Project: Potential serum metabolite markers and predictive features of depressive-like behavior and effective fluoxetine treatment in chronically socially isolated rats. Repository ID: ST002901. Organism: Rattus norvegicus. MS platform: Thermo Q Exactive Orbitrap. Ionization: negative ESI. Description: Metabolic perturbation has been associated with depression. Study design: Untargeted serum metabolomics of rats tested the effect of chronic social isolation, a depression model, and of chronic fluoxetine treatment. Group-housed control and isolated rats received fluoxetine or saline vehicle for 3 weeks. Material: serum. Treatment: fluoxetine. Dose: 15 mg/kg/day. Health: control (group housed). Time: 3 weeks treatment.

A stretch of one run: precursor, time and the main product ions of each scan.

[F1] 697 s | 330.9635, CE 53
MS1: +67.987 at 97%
59.0138 / 72, 64.9651 / 70, 78.0667 / 72,
91.9747 / 100, 112.9874 / 79, 148.1501 / 96,
168.1977 / 85, 300.9234 / 91

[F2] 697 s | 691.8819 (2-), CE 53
105.1311 / 19, 112.9871 / 100, 118.1625 / 17,
229.2022 / 19, 248.9608 / 26, 285.1914 / 18,
473.1512 / 20, 556.6766 / 18, 570.3033 / 17

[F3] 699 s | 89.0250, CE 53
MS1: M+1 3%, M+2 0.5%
71.0140 / 4, 75.8738 / 1, 87.0093 / 2,
89.0251 / 100

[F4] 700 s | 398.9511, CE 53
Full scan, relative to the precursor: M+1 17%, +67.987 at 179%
70.0641 / 42, 71.8846 / 44, 112.9871 / 100,
243.1173 / 55

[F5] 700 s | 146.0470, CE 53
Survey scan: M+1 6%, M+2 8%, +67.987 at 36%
82.9136 / 5, 91.9769 / 21, 102.0572 / 100,
128.0365 / 36, 146.0472 / 33

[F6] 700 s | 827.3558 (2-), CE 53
180.9737 / 43, 248.9609 / 100, 316.9478 / 60,
384.9353 / 39, 520.9098 / 43, 588.8961 / 39,
656.8911 / 30, 724.8742 / 44, 792.8648 / 28,
928.8381 / 56, 996.8349 / 58, 1064.8109 / 48,
1132.8047 / 57, 1200.7913 / 43

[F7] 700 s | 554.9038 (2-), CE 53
82.8416 / 24, 91.9757 / 100, 106.0872 / 22,
153.0349 / 22, 172.6200 / 23, 213.0078 / 22,
232.2607 / 24, 267.6629 / 24, 354.9064 / 27,
358.2989 / 24, 368.6391 / 25, 572.3627 / 27,
700.7454 / 26, 705.6799 / 32

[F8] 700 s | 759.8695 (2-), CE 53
110.2473 / 9, 111.4759 / 8, 112.9871 / 100,
138.6726 / 8, 195.5959 / 10, 248.9607 / 16,
282.4845 / 9, 384.9359 / 11, 508.6321 / 11,
520.9125 / 11, 677.4835 / 11, 793.8610 / 11

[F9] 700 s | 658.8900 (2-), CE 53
91.9773 / 27, 98.1989 / 14, 106.6440 / 17,
112.9871 / 100, 114.9912 / 23, 247.2022 / 12,
312.9400 / 12, 317.2679 / 12, 384.9323 / 14,
386.9386 / 15, 454.9254 / 19, 497.4267 / 15,
522.9144 / 52, 528.2618 / 14

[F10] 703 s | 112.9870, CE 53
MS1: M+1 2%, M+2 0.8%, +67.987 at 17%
84.9914 / 100, 91.9750 / 42, 102.9162 / 24,
112.9868 / 40

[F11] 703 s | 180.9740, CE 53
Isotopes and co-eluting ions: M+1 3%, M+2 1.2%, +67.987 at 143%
90.0044 / 6, 91.9730 / 16, 91.9780 / 10,
101.9711 / 6, 112.9870 / 100

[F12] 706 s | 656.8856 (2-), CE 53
112.9871 / 100, 180.9737 / 4, 248.9598 / 5,
316.9473 / 5, 384.9358 / 25, 452.9228 / 16,
520.9106 / 40, 588.8998 / 9, 656.8901 / 2

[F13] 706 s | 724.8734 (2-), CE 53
112.9871 / 100, 180.9736 / 7, 248.9603 / 5,
316.9478 / 7, 384.9357 / 6, 452.9228 / 32,
520.9109 / 19, 588.8984 / 46, 656.8867 / 7,
724.8763 / 4, 792.8658 / 2

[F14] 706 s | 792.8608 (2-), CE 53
112.9869 / 100, 180.9742 / 8, 248.9605 / 9,
316.9468 / 6, 384.9365 / 13, 452.9218 / 13,
520.9103 / 49, 588.8984 / 32, 656.8866 / 62,
724.8734 / 16, 792.8591 / 11, 860.8475 / 4,
928.8405 / 4, 1064.8105 / 4

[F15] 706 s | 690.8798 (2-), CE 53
103.9015 / 8, 107.8352 / 9, 112.9871 / 100,
156.3306 / 10, 180.9741 / 17, 384.9376 / 16,
439.3545 / 9, 480.0270 / 12, 520.9110 / 23,
588.8995 / 26, 644.8432 / 10, 780.5292 / 10,
860.8524 / 11, 1172.9883 / 11

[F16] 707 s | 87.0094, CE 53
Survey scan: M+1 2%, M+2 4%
56.7525 / 17, 72.7125 / 17, 87.0095 / 100

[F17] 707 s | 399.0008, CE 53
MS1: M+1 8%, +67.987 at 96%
50.0363 / 26, 91.9721 / 69, 112.9869 / 100,
127.0525 / 97, 223.8262 / 29

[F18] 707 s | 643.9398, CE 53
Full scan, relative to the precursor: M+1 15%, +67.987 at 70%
64.0597 / 12, 68.9995 / 14, 77.8813 / 10,
91.9741 / 36, 100.0416 / 50, 168.0286 / 100,
229.9714 / 11, 236.0159 / 38, 269.3190 / 12,
276.1930 / 11, 507.9652 / 20, 575.9510 / 16

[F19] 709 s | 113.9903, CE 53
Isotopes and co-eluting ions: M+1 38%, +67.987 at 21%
51.1550 / 31, 54.2573 / 35, 61.7485 / 39,
71.5929 / 38, 83.4092 / 39, 91.9727 / 100,
91.9779 / 73, 100.6978 / 42, 105.0779 / 41

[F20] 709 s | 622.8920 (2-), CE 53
90.7542 / 19, 91.9750 / 100, 92.5252 / 31,
131.4428 / 20, 160.3918 / 23, 969.6620 / 28

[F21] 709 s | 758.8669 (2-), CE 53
112.9870 / 100, 180.9738 / 11, 248.9607 / 17,
316.9485 / 10, 384.9353 / 10, 452.9264 / 7,
520.9093 / 11, 588.8965 / 9, 656.8888 / 7,
724.8765 / 6, 792.8632 / 11, 860.8604 / 7,
928.8370 / 18, 996.8239 / 14

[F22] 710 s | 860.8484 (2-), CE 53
180.9744 / 26, 248.9606 / 19, 316.9484 / 10,
384.9359 / 10, 452.9206 / 21, 520.9075 / 21,
588.8983 / 84, 656.8868 / 44, 724.8749 / 100,
792.8641 / 29, 860.8466 / 21, 996.8192 / 9,
1064.8099 / 8, 1132.8008 / 12

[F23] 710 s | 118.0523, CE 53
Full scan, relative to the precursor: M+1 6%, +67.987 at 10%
72.0093 / 66, 74.0250 / 100, 98.0942 / 12,
118.0527 / 44

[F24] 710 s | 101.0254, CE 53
58.2566 / 24, 73.0298 / 100, 76.2587 / 28,
101.0255 / 56

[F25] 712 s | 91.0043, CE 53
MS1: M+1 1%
50.9898 / 85, 51.7342 / 75, 53.9583 / 83,
67.6705 / 83, 69.8605 / 91, 89.1458 / 100

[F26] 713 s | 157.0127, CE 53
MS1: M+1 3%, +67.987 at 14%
53.0695 / 3, 58.9263 / 3, 89.0251 / 100,
118.9213 / 3

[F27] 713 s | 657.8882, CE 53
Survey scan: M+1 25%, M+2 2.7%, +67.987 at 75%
50.9350 / 15, 91.9740 / 75, 93.0359 / 23,
112.9871 / 100, 133.0466 / 21, 418.4587 / 24,
426.4707 / 23, 550.5211 / 22

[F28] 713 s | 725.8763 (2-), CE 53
112.9870 / 100, 113.9904 / 27, 161.0758 / 8,
309.9474 / 9, 314.2754 / 10, 435.1725 / 10,
453.9218 / 21, 588.8939 / 13, 589.9027 / 23,
613.7262 / 10, 924.8145 / 11, 1014.6402 / 9,
1216.2633 / 11

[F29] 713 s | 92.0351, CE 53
52.0551 / 11, 52.6802 / 12, 63.4044 / 14,
65.3788 / 13, 69.5181 / 15, 72.7130 / 16,
80.6798 / 15, 82.1033 / 15, 85.7726 / 12,
92.0351 / 100

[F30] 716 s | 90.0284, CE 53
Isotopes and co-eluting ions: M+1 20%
51.3854 / 5, 53.4945 / 5, 90.0284 / 100

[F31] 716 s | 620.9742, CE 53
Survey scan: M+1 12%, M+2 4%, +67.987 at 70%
91.9713 / 20, 91.9765 / 31, 112.9871 / 85,
127.0527 / 27, 128.0371 / 16, 145.0632 / 100,
167.0450 / 30, 235.0312 / 21, 349.0244 / 14,
384.9363 / 27, 438.9937 / 18, 439.3779 / 11,
485.0002 / 36, 574.9653 / 15

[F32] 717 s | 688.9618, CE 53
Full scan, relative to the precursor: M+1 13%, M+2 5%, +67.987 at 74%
91.9753 / 46, 109.0419 / 11, 112.9869 / 100,
127.0529 / 26, 128.0375 / 12, 145.0632 / 71,
167.0451 / 51, 200.0758 / 12, 235.0313 / 29,
506.9820 / 18, 574.9698 / 15

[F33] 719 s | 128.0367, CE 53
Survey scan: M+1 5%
63.8838 / 2, 72.0443 / 2, 83.0333 / 2,
91.9739 / 3, 128.0368 / 100

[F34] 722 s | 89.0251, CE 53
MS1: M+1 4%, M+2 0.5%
71.0138 / 3, 87.0094 / 2, 89.0252 / 100

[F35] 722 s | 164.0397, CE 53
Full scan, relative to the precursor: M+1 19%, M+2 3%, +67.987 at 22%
60.9753 / 37, 63.9624 / 100, 72.0092 / 34,
76.9706 / 55, 79.9577 / 75, 91.9751 / 27,
100.0413 / 65, 147.8504 / 15, 164.0398 / 65

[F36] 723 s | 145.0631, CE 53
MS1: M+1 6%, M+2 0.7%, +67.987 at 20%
104.9742 / 31, 127.0527 / 55, 129.0575 / 100,
130.0413 / 54

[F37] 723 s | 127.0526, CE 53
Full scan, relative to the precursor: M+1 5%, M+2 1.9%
51.7589 / 80, 74.9056 / 80, 78.4844 / 82,
78.8819 / 85, 83.4991 / 87, 121.4783 / 85,
125.2218 / 100

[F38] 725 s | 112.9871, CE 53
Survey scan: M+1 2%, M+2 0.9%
68.9958 / 60, 84.9912 / 100, 85.0299 / 42,
91.9731 / 38, 103.9429 / 32

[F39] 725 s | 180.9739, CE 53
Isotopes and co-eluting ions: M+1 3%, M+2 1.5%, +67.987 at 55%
65.9109 / 90, 72.3241 / 99, 82.2461 / 100,
85.0688 / 94

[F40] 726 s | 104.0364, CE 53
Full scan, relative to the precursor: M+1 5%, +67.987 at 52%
51.5616 / 3, 57.8109 / 4, 72.0092 / 59,
74.0249 / 100, 91.8104 / 4, 100.5066 / 4,
104.0365 / 57

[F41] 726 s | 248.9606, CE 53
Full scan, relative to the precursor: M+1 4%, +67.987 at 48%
61.9883 / 85, 63.0435 / 58, 83.0291 / 81,
85.0719 / 66, 112.9871 / 100, 127.1119 / 71,
213.1957 / 90

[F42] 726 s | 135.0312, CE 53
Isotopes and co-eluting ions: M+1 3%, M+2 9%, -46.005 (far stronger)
72.9934 / 33, 75.0090 / 100, 99.9915 / 11,
135.0306 / 32

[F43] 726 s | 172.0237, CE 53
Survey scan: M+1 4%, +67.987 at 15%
53.8938 / 3, 72.0092 / 21, 74.0248 / 40,
104.0365 / 100

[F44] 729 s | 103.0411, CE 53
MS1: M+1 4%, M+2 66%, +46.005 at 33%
57.0344 / 50, 59.0137 / 100, 73.0297 / 87,
103.0416 / 53

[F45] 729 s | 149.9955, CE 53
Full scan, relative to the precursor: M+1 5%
56.0149 / 69, 106.0064 / 100, 143.5150 / 76,
144.8321 / 82

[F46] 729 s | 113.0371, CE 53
68.9958 / 23, 84.9912 / 17, 85.0303 / 17,
91.9751 / 10, 95.0259 / 20, 96.0102 / 13,
113.0372 / 100

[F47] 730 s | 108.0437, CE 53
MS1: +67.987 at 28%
59.8880 / 7, 63.9555 / 6, 70.9050 / 7,
75.0131 / 57, 77.0287 / 100, 79.0974 / 7,
108.0436 / 60

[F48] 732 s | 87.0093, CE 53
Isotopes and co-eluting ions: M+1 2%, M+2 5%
81.3612 / 21, 82.8452 / 21, 87.0093 / 100

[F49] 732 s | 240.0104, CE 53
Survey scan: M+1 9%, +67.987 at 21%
65.9836 / 20, 66.0450 / 21, 74.0247 / 31,
87.0519 / 21, 104.0366 / 100, 127.8342 / 20,
172.0246 / 31

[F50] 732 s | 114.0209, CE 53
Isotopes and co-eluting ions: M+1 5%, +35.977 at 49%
58.9080 / 10, 70.0299 / 100, 71.0140 / 15,
91.1152 / 10, 114.0212 / 16

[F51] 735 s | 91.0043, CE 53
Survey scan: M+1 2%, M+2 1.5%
50.6802 / 82, 53.4225 / 83, 54.1957 / 75,
58.8335 / 84, 59.8793 / 82, 63.8177 / 100,
84.2473 / 77, 87.4258 / 91

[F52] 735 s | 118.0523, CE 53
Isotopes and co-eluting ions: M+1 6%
72.0092 / 43, 74.0249 / 100, 78.0482 / 10,
112.9294 / 11, 118.0531 / 29

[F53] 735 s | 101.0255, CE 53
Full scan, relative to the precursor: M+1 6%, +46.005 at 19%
59.0137 / 100, 73.0298 / 80, 88.0769 / 26,
101.0253 / 49

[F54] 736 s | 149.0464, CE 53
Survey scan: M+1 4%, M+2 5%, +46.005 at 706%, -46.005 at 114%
71.0138 / 35, 89.0250 / 100, 106.9108 / 25,
131.0555 / 37, 149.0462 / 65

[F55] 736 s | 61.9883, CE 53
61.9883 / 100

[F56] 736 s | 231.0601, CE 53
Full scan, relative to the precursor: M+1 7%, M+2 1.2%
72.0092 / 49, 74.0252 / 100, 75.0283 / 69,
104.0362 / 85, 105.0401 / 88, 209.8694 / 36

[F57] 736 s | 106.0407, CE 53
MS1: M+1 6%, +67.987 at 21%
50.0786 / 36, 53.9064 / 37, 74.0135 / 79,
74.0245 / 54, 76.0293 / 95, 77.0552 / 48,
106.0408 / 100

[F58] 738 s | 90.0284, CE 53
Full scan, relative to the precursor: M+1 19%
52.3013 / 5, 87.8924 / 7, 90.0284 / 100

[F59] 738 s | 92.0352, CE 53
50.8322 / 8, 56.2679 / 7, 65.1158 / 7,
65.6866 / 8, 65.8071 / 8, 67.0678 / 8,
82.8386 / 9, 92.0354 / 100

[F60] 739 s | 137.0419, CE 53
74.0242 / 22, 89.9959 / 7, 92.0483 / 100,
93.0355 / 25, 119.0185 / 31, 137.0421 / 40
